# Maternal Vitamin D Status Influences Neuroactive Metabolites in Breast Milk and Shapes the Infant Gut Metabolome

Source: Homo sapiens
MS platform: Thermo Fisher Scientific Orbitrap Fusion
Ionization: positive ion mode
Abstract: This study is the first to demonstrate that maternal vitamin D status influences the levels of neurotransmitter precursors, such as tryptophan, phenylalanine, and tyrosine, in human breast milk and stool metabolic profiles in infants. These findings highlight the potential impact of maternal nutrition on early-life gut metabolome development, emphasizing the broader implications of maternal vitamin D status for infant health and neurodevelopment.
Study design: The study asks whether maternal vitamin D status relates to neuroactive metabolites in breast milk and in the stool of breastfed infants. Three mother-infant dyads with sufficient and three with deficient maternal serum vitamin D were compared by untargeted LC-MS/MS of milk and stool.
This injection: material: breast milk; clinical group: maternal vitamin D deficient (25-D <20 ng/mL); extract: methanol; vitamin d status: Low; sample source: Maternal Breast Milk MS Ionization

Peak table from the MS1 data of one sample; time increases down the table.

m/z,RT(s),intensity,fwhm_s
171.1492,1970,1.3e4,30
186.9810,1970,1.3e4,18
223.9884,1970,1.2e4,9
434.3013,1970,4.7e4,4
380.2364,1970,1.5e4,13
595.4056,1970,1.4e4,5
112.0180,1971,1.0e5,2
312.3261,1971,2.1e4,5
112.0182,1972,7.3e4,4
551.6317,1973,1.2e4,6
146.9803,1975,8.5e4,2
141.9833,1980,8.2e4,25
586.4521,1980,6.5e4,7
603.4922,1980,5.3e4,6
207.0175,1980,4.7e4,11
434.3013,1980,4.6e4,7
604.4858,1980,3.8e4,4
554.5140,1980,3.5e4,5
550.6285,1980,3.5e4,4
615.4649,1980,2.5e4,4
543.4078,1980,2.3e4,4
209.0130,1980,2.0e4,9
608.5246,1980,2.0e4,8
577.3954,1980,1.7e4,5
622.5229,1980,1.6e4,6
631.5039,1981,8.5e4,6
561.4511,1981,3.5e4,6
617.4806,1981,2.6e4,3
581.4967,1981,2.5e4,4
522.5972,1981,1.7e4,4
639.5557,1981,1.7e4,6
551.6319,1981,1.4e4,5
565.4733,1982,3.1e4,4
601.4224,1982,2.8e4,4
641.5713,1982,1.5e4,4
531.4078,1982,1.3e4,5
616.4672,1982,1.3e4,4
100.5100,1984,3.7e4,4
121.9662,1984,3.1e4,17
132.1019,1984,1.4e4,3
411.7975,1984,1.4e4,2
379.7399,1984,1.7e4,4
112.0180,1987,6.9e4,2
111.0205,1989,7.7e4,2
132.1019,1990,1.4e4,4
113.0168,1991,1.5e4,4
379.2385,1992,4.1e4,5
239.1490,1992,1.9e4,10
228.1958,1992,1.5e4,5
130.1591,1992,1.4e4,5
186.2217,1992,1.3e4,4
141.9833,1992,6.7e4,8
147.9311,1992,6.3e4,46
631.5039,1992,6.3e4,9
643.5871,1992,5.0e4,5
580.4933,1992,4.7e4,4
621.5196,1992,4.1e4,5
554.5140,1992,3.5e4,10
561.4510,1992,3.1e4,5
615.4648,1992,2.5e4,4
209.0130,1992,2.2e4,9
115.9641,1992,2.0e4,25
411.7974,1992,1.7e4,8
577.3953,1992,1.7e4,3
123.9644,1992,1.6e4,7
537.5352,1992,1.5e4,5
639.5556,1992,1.5e4,5
605.4264,1992,1.4e4,3
551.6317,1992,1.3e4,6
547.4389,1996,3.1e4,2
434.3011,1998,3.1e4,4
617.4805,1998,2.1e4,5
581.4966,1998,1.9e4,3
380.2365,1998,1.3e4,4
550.6285,1998,3.1e4,4
451.3418,1998,2.1e4,10
543.4080,1998,1.6e4,10
507.4042,1998,1.5e4,5
587.4554,1998,1.5e4,2
608.5246,2002,2.2e4,5
537.5356,2002,1.5e4,5
603.4826,2003,6.6e4,6
631.5041,2003,5.1e4,9
561.4514,2003,2.6e4,5
451.3419,2003,2.2e4,9
340.3485,2003,1.6e4,5
507.4044,2003,1.5e4,8
531.4078,2003,1.3e4,5
580.4934,2003,4.1e4,6
621.5198,2003,3.5e4,8
434.3015,2003,2.6e4,10
617.4809,2003,2.1e4,6
365.1055,2003,1.5e4,8
435.2953,2003,1.3e4,5
551.6317,2003,1.3e4,6
124.0871,2005,1.2e5,4
136.0216,2006,1.2e5,6
111.0204,2006,7.9e4,3
603.4926,2008,4.6e4,9
554.5142,2008,3.5e4,3
550.6285,2008,3.0e4,9
615.4651,2008,2.0e4,9
522.5973,2008,1.7e4,4
622.5231,2008,1.6e4,8
517.3924,2008,1.4e4,2
618.4830,2008,1.3e4,3
112.0180,2012,7.5e4,2
100.5100,2012,3.5e4,2
111.5220,2012,1.8e4,2
380.2365,2012,1.3e4,2
144.9821,2012,1.0e5,5
184.9856,2012,2.8e4,2
379.2387,2012,2.6e4,2
603.4925,2014,4.8e4,2
580.4935,2014,4.4e4,2
554.5144,2014,3.2e4,2
550.6287,2014,2.9e4,4
561.4510,2014,2.6e4,2
617.4807,2014,2.4e4,2
632.5076,2014,2.1e4,2
112.0181,2014,2.1e4,2
543.4080,2014,2.1e4,2
543.9836,2014,1.7e4,2
608.5246,2014,1.7e4,4
622.5231,2014,1.6e4,2
595.4056,2014,1.3e4,2
144.9821,2016,8.6e4,2
111.5220,2016,1.7e4,2
186.9810,2016,1.3e4,2
433.2985,2016,1.1e5,3
631.5041,2016,5.3e4,3
643.5873,2016,4.7e4,3
580.4936,2016,4.6e4,3
621.5198,2016,4.0e4,3
561.4513,2016,2.4e4,9
209.0130,2016,1.8e4,3
577.3955,2016,1.7e4,4
517.3925,2016,1.6e4,8
522.5973,2016,1.4e4,4
641.5713,2016,1.3e4,10
435.2953,2016,1.3e4,3
543.9835,2016,1.2e4,4
531.4080,2016,1.2e4,4
537.5353,2016,1.2e4,3
585.4488,2017,1.0e5,3
451.3420,2017,2.2e4,3
551.6319,2017,1.3e4,6
379.7399,2017,1.6e4,4
639.5559,2017,1.5e4,10
111.0203,2018,1.0e5,3
555.5176,2018,1.2e4,10
543.4080,2021,1.7e4,5
141.9833,2022,4.8e4,4
603.4925,2022,4.2e4,5
165.9909,2022,3.3e4,4
550.6285,2022,2.8e4,5
554.5142,2022,2.6e4,4
615.4649,2022,2.2e4,4
601.4227,2022,2.2e4,6
617.4809,2022,2.0e4,5
434.3015,2022,2.0e4,6
622.5231,2022,1.9e4,3
507.4044,2022,1.4e4,12
581.4970,2023,1.5e4,5
608.5247,2023,1.5e4,5
144.9821,2023,1.0e5,6
124.0869,2023,8.3e4,7
207.0176,2023,5.4e4,5
547.4393,2023,4.0e4,3
156.9906,2023,3.2e4,5
162.0761,2023,3.0e4,6
365.1055,2023,2.4e4,6
184.0016,2023,2.1e4,5
475.3998,2023,2.1e4,5
167.9864,2023,1.9e4,4
209.0130,2023,1.8e4,5
416.3735,2023,1.7e4,6
641.4784,2023,1.4e4,5
111.0203,2024,1.0e5,4
391.2844,2024,5.2e4,6
419.3157,2024,1.8e4,3
139.9879,2026,7.9e4,5
203.0811,2028,7.7e4,401
202.0777,2028,2.6e4,404
543.9837,2029,1.4e4,3
124.0869,2030,6.7e4,2
112.0180,2030,5.6e4,4
184.9856,2030,2.6e4,3
409.2715,2030,2.5e4,3
644.5902,2030,1.9e4,3
380.2364,2030,1.4e4,2
100.5100,2033,3.4e4,4
111.5220,2033,1.3e4,3
129.0546,2033,1.2e4,2
136.0216,2033,1.1e5,4
259.1904,2033,4.9e4,4
184.9856,2033,3.8e4,3
325.1130,2033,2.2e4,3
343.1236,2033,2.0e4,4
186.9810,2033,1.5e4,4
